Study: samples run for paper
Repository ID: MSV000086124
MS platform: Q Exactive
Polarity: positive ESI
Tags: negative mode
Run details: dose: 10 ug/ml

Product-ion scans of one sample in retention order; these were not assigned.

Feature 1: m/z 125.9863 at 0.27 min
```text
mz[56.966]=4
mz[67.017]=5
mz[84.960]=55
mz[85.059]=100
mz[102.949]=4
mz[102.971]=17
mz[114.054]=2
mz[120.981]=10
```

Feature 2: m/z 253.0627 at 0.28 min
```text
mz[84.960]=73
mz[102.971]=7
mz[120.981]=2
mz[169.011]=59
mz[187.022]=100
mz[205.032]=8
```

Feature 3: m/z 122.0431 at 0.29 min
```text
mz[62.930]=6
mz[68.057]=6
mz[79.055]=5
mz[80.018]=15
mz[85.059]=8
mz[89.023]=37
mz[97.008]=16
mz[98.028]=17
mz[104.010]=6
mz[105.034]=15
mz[113.022]=100
mz[122.043]=48
```

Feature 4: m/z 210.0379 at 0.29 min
```text
mz[52.037]=2
mz[74.068]=2
mz[84.960]=100
mz[102.971]=22
mz[116.858]=3
mz[120.981]=8
mz[121.997]=3
mz[144.997]=3
mz[169.011]=36
mz[186.965]=4
mz[187.022]=86
mz[205.033]=6
```

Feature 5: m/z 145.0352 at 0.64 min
```text
mz[62.930]=5
mz[84.960]=10
mz[95.017]=2
mz[97.008]=5
mz[100.076]=2
mz[102.971]=3
mz[103.956]=9
mz[104.009]=6
mz[120.981]=3
mz[121.966]=31
mz[122.020]=100
mz[135.008]=2
mz[140.030]=6
mz[145.035]=3
```

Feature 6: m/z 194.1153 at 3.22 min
```text
mz[58.066]=4
mz[124.067]=3
mz[135.045]=12
mz[141.971]=4
mz[142.978]=4
mz[170.973]=11
mz[194.116]=100
```

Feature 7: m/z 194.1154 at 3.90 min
```text
mz[58.066]=4
mz[58.961]=3
mz[135.045]=17
mz[141.971]=7
mz[142.978]=6
mz[149.060]=5
mz[170.973]=14
mz[176.063]=3
mz[183.232]=3
mz[194.116]=100
```

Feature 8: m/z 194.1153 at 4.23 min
```text
mz[58.066]=5
mz[66.983]=5
mz[76.930]=5
mz[112.916]=5
mz[135.044]=20
mz[142.979]=7
mz[170.973]=11
mz[172.137]=5
mz[194.116]=100
```

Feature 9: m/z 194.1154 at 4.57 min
```text
mz[99.062]=4
mz[111.969]=4
mz[125.033]=4
mz[135.044]=19
mz[141.970]=8
mz[142.979]=5
mz[170.973]=16
mz[194.116]=100
```

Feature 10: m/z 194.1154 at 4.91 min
```text
mz[58.066]=5
mz[135.045]=16
mz[141.971]=7
mz[142.978]=4
mz[148.177]=3
mz[170.973]=15
mz[194.116]=100
```

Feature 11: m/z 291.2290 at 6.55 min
```text
mz[90.978]=5
mz[101.958]=4
mz[164.035]=4
mz[291.229]=100
```

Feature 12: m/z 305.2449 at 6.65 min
```text
mz[85.024]=6
mz[89.060]=12
mz[90.977]=41
mz[93.941]=6
mz[185.160]=6
mz[201.906]=8
mz[305.244]=100
```
